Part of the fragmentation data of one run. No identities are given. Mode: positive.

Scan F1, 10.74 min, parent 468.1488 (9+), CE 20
(293.1227 | 3)
(292.1201 | 14)
(291.2269 | 8)
(291.1162 | 100)
(274.2202 | 9)
(273.2168 | 29)
(256.2102 | 13)
(255.2074 | 35)
(216.1819 | 3)
(215.1776 | 9)
(213.1593 | 6)
(199.1451 | 3)
(175.1463 | 4)
(173.1299 | 4)
(159.1145 | 4)
(147.1142 | 6)
(141.0177 | 3)
(135.1144 | 6)
(119.0832 | 4)
(105.0681 | 3)
(81.0695 | 3)
(69.0684 | 3)

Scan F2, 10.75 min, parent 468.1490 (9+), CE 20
(468.1497 | 3)
(293.1240 | 4)
(292.1200 | 17)
(291.1161 | 100)
(274.2228 | 8)
(273.2173 | 33)
(273.1078 | 4)
(256.2116 | 11)
(255.2070 | 70)
(215.1771 | 15)
(214.1649 | 3)
(199.1445 | 4)
(191.1405 | 3)
(173.1283 | 3)
(161.1297 | 4)
(159.1133 | 7)
(159.0246 | 4)
(147.1152 | 10)
(135.1167 | 3)
(133.0982 | 6)
(132.0859 | 3)
(131.0847 | 4)

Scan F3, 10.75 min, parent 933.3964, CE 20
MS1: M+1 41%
(519.3259 | 2)
(469.1477 | 3)
(468.1497 | 28)
(467.2226 | 2)
(467.1461 | 100)
(465.1976 | 2)
(451.2481 | 2)
(431.2348 | 6)
(353.0650 | 1)
(292.1530 | 2)
(292.1193 | 17)
(291.2274 | 5)
(291.1160 | 86)
(281.1712 | 2)
(274.2149 | 2)
(273.2159 | 10)
(256.2107 | 3)
(255.2073 | 5)
(253.1349 | 2)
(251.1222 | 2)
(199.0182 | 2)
(107.0837 | 2)

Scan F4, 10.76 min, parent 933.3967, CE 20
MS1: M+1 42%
(929.4399 | 2)
(757.4759 | 2)
(489.1276 | 2)
(469.1540 | 9)
(468.1497 | 19)
(467.1457 | 100)
(432.2386 | 5)
(431.2356 | 8)
(391.1287 | 2)
(313.0992 | 6)
(311.2084 | 2)
(293.2042 | 2)
(293.1202 | 5)
(292.1501 | 2)
(292.1209 | 13)
(291.1516 | 3)
(291.1154 | 74)
(273.2151 | 6)
(255.2081 | 4)
(254.2191 | 2)
(215.1946 | 2)
(206.0348 | 2)

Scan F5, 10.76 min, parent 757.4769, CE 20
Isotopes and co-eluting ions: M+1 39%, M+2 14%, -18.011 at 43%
(582.5042 | 6)
(581.4450 | 16)
(467.2575 | 14)
(449.2441 | 9)
(432.2394 | 11)
(431.2376 | 32)
(293.1638 | 6)
(292.2339 | 7)
(291.2294 | 32)
(275.2282 | 7)
(274.2230 | 10)
(273.2180 | 63)
(256.2099 | 35)
(255.2069 | 99)
(216.1807 | 9)
(215.1755 | 19)
(199.1435 | 6)
(184.0708 | 100)
(161.1297 | 7)
(141.0169 | 10)
(133.0998 | 11)
(105.0680 | 6)

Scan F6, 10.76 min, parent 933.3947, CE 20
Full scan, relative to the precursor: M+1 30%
(846.8898 | 5)
(655.5558 | 2)
(563.4390 | 2)
(469.1515 | 3)
(468.1506 | 27)
(467.2548 | 4)
(467.1449 | 96)
(443.1353 | 2)
(432.2373 | 3)
(333.1187 | 4)
(313.0962 | 3)
(301.2490 | 2)
(293.1253 | 2)
(292.1182 | 14)
(291.2269 | 6)
(291.1550 | 4)
(291.1160 | 100)
(289.1762 | 2)
(273.2184 | 3)
(256.2114 | 4)
(255.2049 | 5)
(244.7953 | 2)

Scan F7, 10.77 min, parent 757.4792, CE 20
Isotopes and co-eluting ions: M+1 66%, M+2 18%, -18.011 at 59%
(755.1794 | 5)
(735.1180 | 4)
(581.4478 | 14)
(566.7003 | 4)
(468.2655 | 7)
(449.2482 | 7)
(432.2387 | 4)
(431.2543 | 5)
(431.2364 | 8)
(292.2298 | 10)
(291.2267 | 18)
(274.2218 | 5)
(273.2189 | 33)
(256.2126 | 7)
(255.2064 | 57)
(215.1763 | 11)
(199.1466 | 7)
(184.0713 | 100)
(146.1105 | 6)
(124.9992 | 8)
(86.0951 | 4)
(55.0178 | 4)

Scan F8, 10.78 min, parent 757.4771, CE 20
(755.6501 | 6)
(755.5866 | 4)
(490.2444 | 4)
(470.2619 | 4)
(467.2568 | 9)
(433.2387 | 4)
(432.2452 | 4)
(431.2376 | 12)
(292.2285 | 5)
(291.2277 | 18)
(273.2155 | 26)
(271.2265 | 5)
(263.1552 | 6)
(256.2096 | 10)
(255.2082 | 45)
(217.1607 | 4)
(215.1784 | 4)
(185.0733 | 8)
(184.0706 | 100)
(159.1111 | 5)
(147.1132 | 9)
(146.1015 | 5)

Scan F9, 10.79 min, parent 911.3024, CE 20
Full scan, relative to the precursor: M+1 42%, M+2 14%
(895.1186 | 5)
(593.5409 | 6)
(469.1531 | 9)
(468.1498 | 29)
(467.2585 | 11)
(467.1729 | 5)
(467.1460 | 100)
(466.2313 | 5)
(446.1670 | 5)
(444.1717 | 4)
(443.2220 | 5)
(366.3257 | 4)
(317.0486 | 5)
(293.1204 | 4)
(292.1187 | 21)
(291.1865 | 5)
(291.1163 | 70)
(273.2208 | 5)
(270.1380 | 4)
(269.1350 | 5)
(251.1242 | 14)
(209.1161 | 4)

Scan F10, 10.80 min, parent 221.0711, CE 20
(221.0726 | 100)
(194.0977 | 7)
(190.2759 | 7)
(188.1098 | 7)
(182.4448 | 7)
(180.6363 | 7)
(177.0490 | 20)
(163.0343 | 22)
(150.0364 | 83)
(109.0377 | 7)
(98.5479 | 7)
(93.5392 | 7)
(87.3373 | 7)
(79.0800 | 18)
(71.2398 | 7)
(58.3763 | 7)
(57.5220 | 7)
(55.9334 | 52)
(53.0013 | 30)
(51.8598 | 7)
(50.2127 | 7)
(43.0539 | 43)

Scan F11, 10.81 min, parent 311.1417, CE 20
(274.1829 | 14)
(251.1239 | 15)
(238.0790 | 15)
(235.1326 | 14)
(229.0487 | 24)
(209.1129 | 100)
(169.0643 | 20)
(153.0502 | 20)
(150.0605 | 18)
(148.1180 | 18)
(135.1130 | 17)
(135.0420 | 18)
(133.0858 | 16)
(129.0657 | 15)
(119.0817 | 24)
(115.9736 | 24)
(105.0733 | 16)
(79.0511 | 33)
(73.0277 | 38)
(57.0666 | 14)
(55.0177 | 23)
(45.0324 | 84)

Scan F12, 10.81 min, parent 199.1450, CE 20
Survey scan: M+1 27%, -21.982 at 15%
(199.1428 | 79)
(190.0159 | 19)
(168.1883 | 19)
(157.9890 | 19)
(157.0989 | 74)
(155.0830 | 40)
(153.0625 | 38)
(128.0627 | 85)
(116.0613 | 45)
(115.0547 | 83)
(104.9362 | 19)
(81.0732 | 83)
(56.9251 | 19)
(55.0509 | 100)

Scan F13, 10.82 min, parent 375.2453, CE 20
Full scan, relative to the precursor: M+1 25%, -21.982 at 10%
(375.2442 | 100)
(357.1996 | 14)
(337.2075 | 3)
(301.3034 | 3)
(299.1629 | 12)
(287.2042 | 13)
(264.2370 | 13)
(249.1277 | 14)
(237.8298 | 3)
(230.1509 | 3)
(228.8414 | 3)
(226.1909 | 3)
(189.1611 | 15)
(178.0348 | 13)
(175.1090 | 11)
(166.1987 | 3)
(163.0247 | 4)
(83.9974 | 3)
(81.0692 | 7)
(67.0528 | 9)
(62.0581 | 18)

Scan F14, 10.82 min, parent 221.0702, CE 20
(221.0717 | 100)
(178.0390 | 18)
(177.0449 | 34)
(177.0047 | 17)
(174.8834 | 4)
(159.0816 | 15)
(149.0589 | 10)
(117.0558 | 19)
(103.6745 | 3)
(96.0023 | 18)
(95.7392 | 14)
(79.0538 | 16)
(74.9510 | 19)
(69.2546 | 3)
(67.0524 | 19)
(65.0397 | 12)
(62.6039 | 4)
(57.0332 | 10)
(55.0169 | 14)
(54.0406 | 25)
(53.0379 | 19)
(43.0535 | 14)

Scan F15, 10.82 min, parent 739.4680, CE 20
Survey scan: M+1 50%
(739.4679 | 8)
(721.4485 | 9)
(491.2519 | 8)
(449.2468 | 10)
(432.2375 | 18)
(431.2380 | 100)
(313.2072 | 8)
(274.2198 | 16)
(256.2122 | 12)
(255.2051 | 41)
(254.7954 | 8)
(211.1193 | 10)
(210.1199 | 13)
(178.1266 | 7)
(172.9732 | 7)
(171.0638 | 8)
(161.1304 | 7)
(159.1138 | 11)
(148.1186 | 7)
(147.1121 | 8)
(145.1018 | 7)
(109.0999 | 8)

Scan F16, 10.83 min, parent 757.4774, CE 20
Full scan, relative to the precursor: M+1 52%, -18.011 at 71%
(582.4505 | 9)
(581.4489 | 9)
(467.2592 | 10)
(449.2494 | 5)
(432.2427 | 15)
(431.2359 | 26)
(292.2305 | 8)
(291.2287 | 29)
(289.1650 | 5)
(274.2196 | 10)
(273.2174 | 52)
(256.2111 | 18)
(255.2068 | 100)
(215.1768 | 7)
(199.1461 | 6)
(185.0739 | 6)
(184.0710 | 63)
(159.0265 | 5)
(145.0986 | 7)
(141.1254 | 6)
(141.0150 | 9)
(124.9993 | 5)

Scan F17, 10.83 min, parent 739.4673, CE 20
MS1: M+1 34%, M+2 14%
(739.4581 | 7)
(489.2417 | 7)
(449.2373 | 5)
(445.1068 | 5)
(432.2381 | 21)
(431.2384 | 100)
(290.0876 | 6)
(274.1350 | 6)
(273.2196 | 25)
(260.2711 | 5)
(256.2106 | 23)
(255.2076 | 98)
(210.1158 | 5)
(199.0170 | 8)
(161.1304 | 12)
(159.1123 | 7)
(147.1147 | 12)
(145.0998 | 8)
(133.0999 | 6)
(105.0652 | 6)
(81.0701 | 6)
(56.0487 | 4)

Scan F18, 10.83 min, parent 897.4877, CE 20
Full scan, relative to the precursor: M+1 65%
(740.4741 | 4)
(721.4551 | 8)
(450.2511 | 13)
(449.2484 | 9)
(433.2446 | 7)
(432.2381 | 32)
(431.2371 | 100)
(429.1981 | 3)
(412.2773 | 3)
(394.1927 | 5)
(346.1676 | 5)
(309.1289 | 4)
(273.2173 | 11)
(256.2074 | 7)
(255.2063 | 51)
(255.0474 | 3)
(253.2145 | 3)
(213.1615 | 4)
(191.1359 | 3)
(163.1451 | 3)
(161.1299 | 6)
(147.1151 | 4)

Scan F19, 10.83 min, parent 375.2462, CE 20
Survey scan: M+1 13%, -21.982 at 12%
(375.2449 | 100)
(361.2775 | 4)
(359.2541 | 13)
(341.2426 | 14)
(295.9095 | 4)
(289.8621 | 12)
(281.1709 | 13)
(274.9774 | 23)
(255.2055 | 15)
(250.1232 | 13)
(235.1035 | 4)
(227.1353 | 13)
(221.1269 | 5)
(212.8009 | 4)
(183.1146 | 8)
(179.1144 | 4)
(160.0107 | 18)
(157.1041 | 5)
(133.1000 | 4)
(72.9613 | 4)

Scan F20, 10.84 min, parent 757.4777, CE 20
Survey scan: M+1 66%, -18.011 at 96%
(757.4821 | 6)
(581.4494 | 11)
(468.2633 | 6)
(467.2574 | 10)
(449.2422 | 10)
(432.2401 | 11)
(431.2371 | 37)
(292.2307 | 11)
(291.2290 | 42)
(274.2213 | 7)
(273.2172 | 80)
(256.2100 | 13)
(255.2070 | 100)
(215.1770 | 9)
(199.1443 | 12)
(185.0752 | 4)
(184.0710 | 76)
(173.1283 | 9)
(145.0999 | 6)
(141.0176 | 5)
(107.0833 | 5)
(56.0485 | 4)

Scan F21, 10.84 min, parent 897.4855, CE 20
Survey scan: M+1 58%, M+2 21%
(897.4821 | 9)
(822.3747 | 6)
(724.4702 | 4)
(721.4527 | 6)
(589.0963 | 4)
(491.2399 | 4)
(449.2493 | 12)
(433.2483 | 5)
(432.2401 | 26)
(431.2366 | 100)
(274.2283 | 4)
(273.2187 | 42)
(257.2226 | 7)
(256.2117 | 17)
(255.2075 | 52)
(202.1717 | 4)
(199.1426 | 5)
(184.0701 | 4)
(161.1279 | 7)
(159.1121 | 8)
(153.9280 | 5)
(123.1148 | 5)

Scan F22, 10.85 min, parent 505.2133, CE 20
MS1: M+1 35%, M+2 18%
(505.2146 | 6)
(427.1576 | 7)
(409.1388 | 5)
(332.2151 | 6)
(330.2033 | 4)
(293.2072 | 5)
(270.1376 | 7)
(269.1348 | 7)
(252.1273 | 14)
(251.1235 | 90)
(233.1869 | 3)
(223.1303 | 4)
(210.1163 | 10)
(209.1485 | 5)
(209.1146 | 100)
(153.0526 | 7)
(139.0361 | 3)
(123.0419 | 9)
(114.0653 | 4)
(109.0986 | 4)
(62.0590 | 5)
(40.9608 | 7)

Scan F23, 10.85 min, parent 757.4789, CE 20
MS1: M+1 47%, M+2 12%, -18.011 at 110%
(581.4432 | 5)
(467.2529 | 6)
(449.2495 | 10)
(432.2394 | 16)
(431.2377 | 30)
(292.2325 | 11)
(291.2270 | 42)
(274.2226 | 16)
(273.2166 | 94)
(257.2134 | 5)
(256.2100 | 20)
(255.2070 | 100)
(215.1757 | 13)
(213.1592 | 5)
(200.1477 | 5)
(199.1463 | 7)
(184.0711 | 88)
(173.1292 | 5)
(161.1303 | 8)
(147.1148 | 7)
(145.1011 | 7)
(141.0166 | 9)

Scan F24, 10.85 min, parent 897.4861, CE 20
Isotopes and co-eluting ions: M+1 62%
(897.4807 | 14)
(869.7484 | 4)
(866.5389 | 3)
(722.4491 | 5)
(721.4550 | 5)
(494.1990 | 3)
(450.2529 | 7)
(449.2426 | 10)
(433.2387 | 4)
(432.2391 | 36)
(431.2354 | 100)
(350.1351 | 4)
(274.2559 | 4)
(273.2184 | 15)
(256.2089 | 8)
(255.2077 | 87)
(249.1076 | 4)
(185.1293 | 6)
(174.1330 | 4)
(173.1289 | 5)
(161.1310 | 10)
(147.1136 | 7)

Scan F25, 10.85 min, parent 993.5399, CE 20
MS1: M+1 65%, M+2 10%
(991.4215 | 4)
(750.9533 | 4)
(529.2952 | 11)
(528.2919 | 23)
(527.2892 | 100)
(511.2372 | 5)
(452.1104 | 4)
(450.2505 | 3)
(431.2448 | 10)
(351.2552 | 6)
(351.1302 | 4)
(291.2264 | 21)
(291.1189 | 4)
(274.0222 | 6)
(273.2176 | 55)
(255.2071 | 31)
(237.0666 | 8)
(141.0137 | 6)
(121.0779 | 5)
(62.0422 | 3)
(61.0387 | 25)
(44.0112 | 10)

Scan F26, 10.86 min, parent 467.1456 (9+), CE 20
(469.1526 | 4)
(467.1464 | 19)
(292.1189 | 13)
(291.2289 | 10)
(291.1161 | 100)
(274.2190 | 16)
(273.2164 | 35)
(256.2079 | 9)
(255.2069 | 58)
(215.1776 | 7)
(199.1460 | 11)
(191.1426 | 4)
(187.1478 | 3)
(173.1304 | 15)
(159.1170 | 6)
(147.1145 | 7)
(135.1157 | 5)
(133.0993 | 6)
(107.0880 | 3)
(81.0695 | 4)
(69.0690 | 3)
(55.0527 | 4)

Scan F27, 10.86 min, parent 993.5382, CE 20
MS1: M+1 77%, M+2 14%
(530.3209 | 6)
(529.2952 | 7)
(528.2915 | 42)
(527.3466 | 5)
(527.2895 | 100)
(521.3192 | 6)
(450.2494 | 7)
(449.2510 | 6)
(432.2479 | 5)
(431.2346 | 12)
(380.1103 | 5)
(351.2626 | 16)
(349.1945 | 5)
(273.2861 | 7)
(273.2174 | 74)
(256.2097 | 15)
(255.2062 | 31)
(199.1462 | 7)
(176.9714 | 7)
(141.0158 | 8)
(61.0385 | 16)
(44.0126 | 6)

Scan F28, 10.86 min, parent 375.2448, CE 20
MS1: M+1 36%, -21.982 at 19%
(375.2440 | 100)
(359.2012 | 14)
(357.2016 | 7)
(341.2370 | 11)
(315.1830 | 11)
(312.3110 | 3)
(312.2950 | 11)
(233.1609 | 10)
(228.1314 | 16)
(213.1611 | 9)
(203.1747 | 11)
(189.1241 | 9)
(151.1098 | 13)
(143.0831 | 11)
(137.8298 | 4)
(137.0939 | 9)
(130.0761 | 6)
(129.0691 | 14)
(123.0429 | 11)
(111.0759 | 14)
(57.0781 | 18)
(57.0677 | 18)

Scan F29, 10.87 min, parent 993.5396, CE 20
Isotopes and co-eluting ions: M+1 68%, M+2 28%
(897.4890 | 3)
(860.2764 | 7)
(529.2972 | 4)
(528.2921 | 24)
(527.2888 | 100)
(527.1992 | 3)
(467.2581 | 9)
(449.2457 | 7)
(431.2394 | 7)
(431.1500 | 3)
(351.2619 | 4)
(291.2295 | 7)
(274.2228 | 5)
(273.2173 | 37)
(256.2131 | 4)
(255.2067 | 30)
(253.9829 | 3)
(237.0663 | 4)
(220.0639 | 3)
(187.9953 | 3)
(177.0371 | 3)
(61.0393 | 26)

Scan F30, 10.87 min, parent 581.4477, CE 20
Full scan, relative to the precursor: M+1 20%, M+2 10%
(523.1833 | 36)
(489.2260 | 38)
(421.2647 | 30)
(279.2267 | 29)
(278.2401 | 40)
(274.2196 | 39)
(273.2200 | 68)
(255.2122 | 42)
(238.1741 | 34)
(203.9688 | 44)
(199.1448 | 29)
(198.1102 | 32)
(173.9581 | 50)
(159.9568 | 31)
(149.1315 | 41)
(147.1137 | 31)
(145.0968 | 29)
(114.0642 | 100)
(109.0987 | 38)
(105.0691 | 29)
(81.0687 | 31)
(57.0696 | 44)

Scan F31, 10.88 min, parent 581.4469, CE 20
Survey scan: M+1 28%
(563.2070 | 13)
(520.1817 | 10)
(474.1863 | 11)
(404.1603 | 11)
(387.1561 | 12)
(362.1448 | 11)
(342.2071 | 12)
(287.1003 | 11)
(276.2279 | 13)
(274.9757 | 12)
(273.2191 | 57)
(262.9915 | 19)
(260.8557 | 15)
(252.0036 | 11)
(203.1770 | 11)
(201.1591 | 17)
(199.1463 | 17)
(189.1226 | 12)
(146.9576 | 17)
(133.0969 | 13)
(114.0635 | 100)
(44.0492 | 26)

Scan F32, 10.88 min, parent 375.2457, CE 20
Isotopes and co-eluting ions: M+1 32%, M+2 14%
(375.2439 | 100)
(359.2512 | 6)
(357.1873 | 5)
(348.3228 | 2)
(340.2442 | 7)
(335.2156 | 7)
(304.7657 | 3)
(281.2177 | 9)
(252.7977 | 2)
(249.1034 | 9)
(233.8759 | 14)
(196.8842 | 3)
(196.1286 | 9)
(193.0476 | 17)
(58.8962 | 2)
(58.0788 | 2)
(43.0177 | 14)

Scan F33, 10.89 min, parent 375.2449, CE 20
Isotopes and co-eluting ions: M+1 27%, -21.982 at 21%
(375.2456 | 100)
(329.1711 | 15)
(264.1149 | 15)
(250.1835 | 9)
(247.0897 | 17)
(244.7830 | 3)
(242.0752 | 15)
(240.2304 | 9)
(221.0743 | 15)
(217.0108 | 19)
(213.0692 | 3)
(211.1445 | 13)
(189.9509 | 3)
(149.1304 | 16)
(148.1162 | 10)
(146.1051 | 16)
(143.0830 | 19)
(142.0599 | 23)
(120.0798 | 13)
(114.0556 | 7)
(78.9615 | 4)
(61.0384 | 15)

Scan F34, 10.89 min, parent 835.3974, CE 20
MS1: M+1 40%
(835.4069 | 5)
(613.6042 | 6)
(495.2172 | 6)
(491.0881 | 5)
(452.2739 | 8)
(430.1368 | 5)
(382.0553 | 5)
(371.1514 | 8)
(370.1479 | 28)
(369.1797 | 5)
(369.1478 | 100)
(368.1346 | 17)
(367.2042 | 8)
(343.0721 | 6)
(311.0691 | 6)
(248.9485 | 7)
(203.1745 | 7)
(199.0192 | 14)
(194.1241 | 9)
(193.1142 | 6)
(184.0773 | 5)
(157.0976 | 7)

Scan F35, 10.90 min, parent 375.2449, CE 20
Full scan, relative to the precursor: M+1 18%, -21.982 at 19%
(375.2469 | 100)
(356.2616 | 11)
(341.2420 | 8)
(314.1844 | 5)
(313.3121 | 6)
(293.1105 | 8)
(286.0251 | 9)
(262.1060 | 8)
(247.0877 | 9)
(219.0811 | 5)
(207.0964 | 12)
(198.0818 | 9)
(186.0160 | 2)
(169.0350 | 10)
(151.1467 | 10)
(144.0813 | 2)
(133.0640 | 11)
(118.1025 | 2)
(116.0498 | 7)
(83.9858 | 2)
(71.0856 | 11)
(66.9501 | 11)

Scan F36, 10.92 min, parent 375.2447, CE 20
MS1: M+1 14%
(375.2467 | 100)
(358.1050 | 7)
(352.8135 | 2)
(339.1562 | 5)
(308.0685 | 7)
(305.2446 | 8)
(292.2923 | 2)
(277.2181 | 7)
(262.2328 | 2)
(249.2293 | 2)
(249.1449 | 10)
(249.1057 | 9)
(201.9847 | 2)
(192.1598 | 11)
(189.1215 | 9)
(173.1272 | 3)
(157.0993 | 7)
(55.0532 | 8)
(44.9879 | 2)

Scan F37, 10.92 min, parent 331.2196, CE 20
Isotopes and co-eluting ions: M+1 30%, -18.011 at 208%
(331.2196 | 63)
(314.1675 | 46)
(272.2042 | 51)
(271.1100 | 71)
(255.2099 | 94)
(236.2810 | 13)
(231.1684 | 51)
(205.1596 | 50)
(191.9664 | 13)
(168.9238 | 87)
(167.0873 | 63)
(157.0603 | 66)
(148.9879 | 91)
(143.0831 | 100)
(139.0362 | 85)
(135.1130 | 53)
(133.0997 | 53)
(121.0634 | 38)
(81.0166 | 13)
(60.0500 | 81)
(55.0528 | 84)
(44.0522 | 69)

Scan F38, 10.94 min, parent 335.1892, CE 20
(335.1909 | 100)
(295.6369 | 49)
(295.0437 | 13)
(289.2096 | 36)
(235.0572 | 22)
(227.0707 | 35)
(220.0957 | 21)
(195.1741 | 33)
(166.0847 | 19)
(161.0923 | 27)
(151.0381 | 26)
(149.1323 | 30)
(128.0608 | 36)
(125.0899 | 7)
(125.0337 | 7)
(123.0418 | 36)
(94.5910 | 7)
(79.0564 | 24)
(67.0538 | 39)
(57.0688 | 41)
(52.0331 | 7)
(43.3936 | 7)

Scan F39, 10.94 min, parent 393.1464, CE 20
(393.1457 | 71)
(377.2817 | 57)
(335.2674 | 74)
(335.2253 | 40)
(315.0542 | 16)
(264.5903 | 50)
(261.5664 | 17)
(216.1041 | 38)
(201.1617 | 62)
(199.0177 | 83)
(163.0368 | 53)
(137.9875 | 60)
(121.0988 | 66)
(121.0630 | 22)
(109.0905 | 66)
(107.7531 | 41)
(69.2101 | 16)
(69.0690 | 100)
(58.6167 | 16)
(58.0644 | 62)
(48.2749 | 16)

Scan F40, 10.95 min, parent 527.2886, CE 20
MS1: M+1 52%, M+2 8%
(489.2415 | 3)
(431.2393 | 5)
(293.2323 | 4)
(291.2278 | 10)
(274.2218 | 8)
(273.2169 | 21)
(256.2096 | 3)
(255.2064 | 21)
(250.9895 | 3)
(213.1609 | 3)
(209.1124 | 3)
(147.1167 | 3)
(145.0940 | 2)
(141.0152 | 6)
(103.0357 | 2)
(73.0297 | 3)
(62.0596 | 6)
(61.0389 | 100)
(60.0443 | 2)
(45.0325 | 2)
(44.0483 | 3)
(44.0123 | 4)

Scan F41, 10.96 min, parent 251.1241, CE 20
(225.1590 | 28)
(210.1175 | 58)
(209.1147 | 100)
(207.1450 | 44)
(197.1286 | 30)
(196.1024 | 27)
(195.1365 | 22)
(195.0948 | 26)
(178.0730 | 20)
(149.0602 | 29)
(135.0820 | 28)
(135.0417 | 52)
(133.0623 | 24)
(67.0465 | 24)
(61.0274 | 23)
(57.0694 | 71)
(57.0310 | 27)
(55.0529 | 25)
(55.0155 | 32)
(53.0378 | 62)
(43.0532 | 59)
(43.0166 | 31)

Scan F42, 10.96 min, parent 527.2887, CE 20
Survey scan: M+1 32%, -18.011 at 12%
(433.2446 | 2)
(431.2398 | 4)
(351.2589 | 5)
(292.2318 | 3)
(291.2303 | 5)
(274.2183 | 4)
(273.2174 | 26)
(256.2122 | 4)
(255.2069 | 26)
(199.1476 | 2)
(177.1303 | 2)
(161.1292 | 4)
(147.1143 | 5)
(141.0164 | 7)
(133.1006 | 2)
(123.0768 | 2)
(121.1002 | 3)
(108.0898 | 2)
(62.0582 | 4)
(61.0390 | 100)
(55.0531 | 2)
(44.0128 | 5)

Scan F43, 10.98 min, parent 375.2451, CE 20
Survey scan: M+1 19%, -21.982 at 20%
(375.2460 | 100)
(356.2192 | 20)
(324.0277 | 5)
(291.1966 | 23)
(289.1782 | 5)
(262.7879 | 5)
(261.2161 | 29)
(244.0970 | 25)
(241.1543 | 25)
(215.1851 | 5)
(214.8855 | 5)
(213.0878 | 20)
(161.0623 | 21)
(157.0974 | 29)
(157.0579 | 5)
(133.0271 | 28)
(94.1300 | 5)
(62.0589 | 28)
(40.9606 | 22)

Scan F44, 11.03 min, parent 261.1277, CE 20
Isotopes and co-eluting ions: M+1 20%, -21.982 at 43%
(261.1248 | 63)
(245.9303 | 17)
(185.9820 | 72)
(161.0615 | 72)
(158.0999 | 98)
(145.0851 | 56)
(61.9379 | 17)
(59.0518 | 78)
(55.0517 | 98)
(43.0524 | 100)

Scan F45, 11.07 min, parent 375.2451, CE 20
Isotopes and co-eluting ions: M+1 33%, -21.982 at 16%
(375.2449 | 100)
(358.1922 | 8)
(331.3460 | 5)
(331.2137 | 7)
(314.9954 | 4)
(273.0926 | 4)
(267.1707 | 4)
(233.2228 | 12)
(233.1536 | 8)
(211.1101 | 9)
(202.1025 | 7)
(200.0016 | 2)
(195.1133 | 9)
(183.0628 | 9)
(163.9998 | 7)
(143.0869 | 7)
(134.0510 | 3)
(132.0323 | 2)
(129.8454 | 2)
(122.1006 | 10)
(62.0578 | 12)
(57.0320 | 16)

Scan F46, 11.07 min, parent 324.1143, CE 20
(324.1187 | 23)
(307.2579 | 40)
(280.1459 | 38)
(277.1765 | 74)
(231.0793 | 26)
(221.1611 | 51)
(205.0728 | 27)
(203.0358 | 36)
(187.9852 | 50)
(186.0780 | 39)
(184.1259 | 26)
(173.0930 | 57)
(166.1277 | 61)
(158.1964 | 21)
(157.7658 | 14)
(139.0507 | 39)
(79.0536 | 37)
(73.0281 | 50)
(55.9342 | 27)
(55.0540 | 100)

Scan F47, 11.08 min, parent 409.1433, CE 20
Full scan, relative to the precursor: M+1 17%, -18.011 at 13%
(409.1423 | 42)
(390.2622 | 53)
(367.1302 | 44)
(279.1903 | 51)
(264.2624 | 28)
(262.2501 | 74)
(245.2212 | 72)
(210.1158 | 33)
(209.1300 | 67)
(209.1182 | 39)
(198.1324 | 53)
(195.9794 | 49)
(187.1050 | 39)
(184.0691 | 100)
(167.1524 | 51)
(160.1183 | 40)
(147.0775 | 38)
(145.0981 | 68)
(139.0344 | 89)
(121.0981 | 92)
(110.0678 | 57)
(69.0322 | 68)

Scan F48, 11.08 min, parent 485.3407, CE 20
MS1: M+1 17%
(449.2110 | 35)
(427.0978 | 60)
(409.1648 | 48)
(408.0561 | 30)
(336.2556 | 37)
(315.1755 | 100)
(312.2181 | 56)
(312.1630 | 45)
(311.2154 | 91)
(309.2038 | 39)
(309.1814 | 26)
(293.2016 | 29)
(266.1591 | 27)
(232.9806 | 52)
(221.1275 | 54)
(221.0023 | 27)
(209.1136 | 63)
(173.0543 | 53)
(162.0192 | 33)
(157.0618 | 29)
(121.0623 | 48)
(43.0534 | 39)

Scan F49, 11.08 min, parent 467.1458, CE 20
(467.1484 | 100)
(451.1442 | 16)
(450.1343 | 13)
(449.1344 | 48)
(376.9324 | 14)
(345.1363 | 20)
(333.1331 | 26)
(297.0140 | 18)
(292.1230 | 29)
(291.2285 | 21)
(291.1913 | 10)
(258.2288 | 14)
(217.0289 | 12)
(209.1276 | 13)
(199.1046 | 8)
(197.1291 | 18)
(179.1421 | 8)
(176.1029 | 13)
(124.1199 | 11)
(74.0597 | 16)
(71.4921 | 8)
(45.0324 | 19)

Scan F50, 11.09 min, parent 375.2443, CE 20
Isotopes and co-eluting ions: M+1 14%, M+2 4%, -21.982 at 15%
(375.2465 | 100)
(343.3161 | 4)
(317.2899 | 4)
(314.3404 | 4)
(298.7498 | 4)
(296.2281 | 14)
(292.1848 | 4)
(284.3502 | 4)
(207.1641 | 4)
(201.1593 | 16)
(197.1028 | 17)
(168.0070 | 13)
(157.0970 | 16)
(147.0741 | 21)
(123.0803 | 9)
(123.0727 | 6)
(121.0622 | 10)
(96.9412 | 4)
(65.0917 | 4)
(56.0557 | 21)

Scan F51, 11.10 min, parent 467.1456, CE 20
(467.1484 | 100)
(465.3087 | 26)
(449.1343 | 57)
(448.8542 | 24)
(407.1035 | 30)
(387.1355 | 21)
(293.1651 | 36)
(293.1478 | 18)
(291.1484 | 26)
(274.1076 | 18)
(257.0944 | 28)
(253.2129 | 26)
(245.0579 | 22)
(222.9664 | 24)
(205.1935 | 38)
(194.1258 | 29)
(191.0700 | 24)
(187.1451 | 26)
(172.9675 | 20)
(158.0110 | 23)
(149.1314 | 26)
(121.0618 | 34)

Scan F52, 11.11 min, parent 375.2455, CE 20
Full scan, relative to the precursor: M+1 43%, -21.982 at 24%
(375.2456 | 100)
(359.1810 | 7)
(359.1000 | 2)
(346.1938 | 8)
(339.4132 | 2)
(338.2495 | 9)
(328.1538 | 9)
(327.2758 | 6)
(323.2224 | 7)
(301.1772 | 7)
(275.1994 | 9)
(267.9466 | 8)
(247.0711 | 7)
(223.1489 | 10)
(221.0925 | 8)
(147.0261 | 2)
(145.1284 | 2)
(72.0980 | 2)

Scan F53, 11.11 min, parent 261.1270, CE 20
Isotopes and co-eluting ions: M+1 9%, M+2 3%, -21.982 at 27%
(261.1307 | 100)
(258.9699 | 9)
(251.1187 | 9)
(243.0261 | 35)
(239.0530 | 9)
(238.7614 | 9)
(159.8902 | 16)
(149.0933 | 33)
(139.1102 | 34)
(138.9547 | 9)
(137.1319 | 77)
(130.9780 | 39)
(112.9103 | 9)
(81.0660 | 71)
(68.0254 | 34)
(43.0598 | 9)

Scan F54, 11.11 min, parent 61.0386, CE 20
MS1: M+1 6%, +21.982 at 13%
(42.9722 | 100)

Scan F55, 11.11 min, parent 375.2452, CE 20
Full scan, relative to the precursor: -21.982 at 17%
(375.2459 | 100)
(369.7153 | 4)
(348.3024 | 5)
(338.2508 | 4)
(315.1887 | 6)
(293.1480 | 4)
(291.2458 | 6)
(261.1855 | 5)
(231.0796 | 3)
(230.8047 | 1)
(201.1192 | 4)
(199.0491 | 5)
(131.9586 | 6)
(110.1019 | 5)
(76.0365 | 6)
(45.0320 | 6)

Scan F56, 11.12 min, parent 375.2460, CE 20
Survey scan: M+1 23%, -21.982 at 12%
(375.2458 | 100)
(359.2425 | 13)
(336.0708 | 14)
(334.3303 | 5)
(312.8092 | 20)
(303.1042 | 34)
(287.1938 | 18)
(277.1549 | 10)
(269.1498 | 31)
(254.1936 | 25)
(249.1080 | 30)
(226.1579 | 17)
(211.0819 | 15)
(183.0650 | 24)
(168.0090 | 25)
(165.0925 | 32)
(163.1471 | 5)
(145.1003 | 27)
(137.8914 | 36)
(117.0820 | 23)
(55.0518 | 23)
(45.0330 | 19)

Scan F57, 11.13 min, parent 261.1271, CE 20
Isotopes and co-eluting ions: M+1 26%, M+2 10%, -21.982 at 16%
(261.1263 | 100)
(243.2071 | 26)
(206.8158 | 5)
(202.1299 | 19)
(175.0215 | 26)
(162.1043 | 17)
(162.0287 | 15)
(147.1173 | 17)
(123.0856 | 41)
(118.0752 | 16)
(105.9174 | 5)
(93.0690 | 19)
(61.0383 | 20)
(51.9380 | 28)
(44.0202 | 5)
(43.0173 | 25)

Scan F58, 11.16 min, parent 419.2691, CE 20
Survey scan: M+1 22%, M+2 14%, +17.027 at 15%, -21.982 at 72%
(419.2693 | 100)
(369.0617 | 23)
(360.9131 | 7)
(318.2257 | 7)
(315.1189 | 32)
(313.6776 | 7)
(310.0278 | 36)
(309.1839 | 30)
(265.2497 | 31)
(244.1296 | 22)
(235.1619 | 35)
(231.0750 | 30)
(205.0924 | 26)
(205.0613 | 27)
(204.9738 | 24)
(155.0082 | 29)
(140.8584 | 7)
(136.0464 | 21)
(134.8939 | 7)
(99.8849 | 7)

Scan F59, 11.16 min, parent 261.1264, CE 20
(261.1264 | 100)
(217.1012 | 30)
(214.1187 | 58)
(170.4256 | 9)
(143.4161 | 9)
(141.9588 | 58)
(141.0173 | 37)
(137.0932 | 42)
(133.0605 | 24)
(98.5121 | 9)
(83.0905 | 31)
(73.0970 | 9)
(71.7141 | 9)
(65.3430 | 9)
(61.0396 | 96)
(59.6173 | 9)
(54.1540 | 9)
(53.0358 | 18)

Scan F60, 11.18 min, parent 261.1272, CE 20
(261.1266 | 100)
(210.4345 | 5)
(207.7255 | 5)
(195.0031 | 5)
(194.2028 | 5)
(183.0100 | 5)
(174.7430 | 5)
(172.9361 | 35)
(160.0824 | 35)
(155.0121 | 5)
(130.9765 | 31)
(107.5672 | 5)
(94.4046 | 5)
(90.9459 | 33)
(84.9247 | 5)
(68.1810 | 6)
(63.6090 | 5)
(57.0687 | 33)
(56.1687 | 5)
(55.0530 | 29)
(49.4471 | 5)

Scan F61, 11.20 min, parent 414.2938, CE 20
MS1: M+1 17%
(414.2986 | 100)
(368.1715 | 28)
(339.2968 | 34)
(315.1884 | 29)
(292.9182 | 28)
(279.2109 | 27)
(199.1441 | 34)
(184.0710 | 48)
(163.1457 | 35)
(158.0521 | 30)
(156.0623 | 39)
(153.0900 | 24)
(152.0751 | 32)
(135.1168 | 43)
(132.0868 | 26)
(131.0896 | 24)
(128.1052 | 35)
(109.0980 | 37)
(76.0378 | 45)
(61.0385 | 25)
(43.0528 | 39)
(43.0410 | 34)

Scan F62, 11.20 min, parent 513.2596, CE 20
(513.2623 | 54)
(455.9879 | 10)
(450.1203 | 9)
(377.7696 | 10)
(339.2418 | 10)
(338.2328 | 24)
(337.2311 | 100)
(336.2442 | 9)
(336.2149 | 8)
(303.1895 | 17)
(275.1293 | 8)
(222.1804 | 10)
(217.1536 | 9)
(217.0253 | 25)
(211.1437 | 12)
(203.1709 | 15)
(163.1471 | 11)
(161.1321 | 11)
(121.0645 | 19)
(119.0457 | 11)
(107.0736 | 10)
(95.0883 | 10)

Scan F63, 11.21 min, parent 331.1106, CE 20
(319.4831 | 16)
(278.1478 | 68)
(233.1845 | 66)
(227.0701 | 39)
(217.1175 | 61)
(190.1195 | 41)
(162.1918 | 20)
(159.1126 | 70)
(135.0838 | 52)
(121.1022 | 57)
(109.0998 | 70)
(91.0525 | 95)
(86.4991 | 29)
(80.1460 | 16)
(69.0873 | 16)
(67.0543 | 95)
(59.4184 | 16)
(51.0211 | 16)
(49.2433 | 23)
(45.1916 | 16)
(43.0550 | 100)

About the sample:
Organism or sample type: Homo sapiens
MS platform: Bruker TIMS tof MS
Study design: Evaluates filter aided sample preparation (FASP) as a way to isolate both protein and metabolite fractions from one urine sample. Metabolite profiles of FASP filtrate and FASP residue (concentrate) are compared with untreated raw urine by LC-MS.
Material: urine
Extract: untreated raw urine
Sample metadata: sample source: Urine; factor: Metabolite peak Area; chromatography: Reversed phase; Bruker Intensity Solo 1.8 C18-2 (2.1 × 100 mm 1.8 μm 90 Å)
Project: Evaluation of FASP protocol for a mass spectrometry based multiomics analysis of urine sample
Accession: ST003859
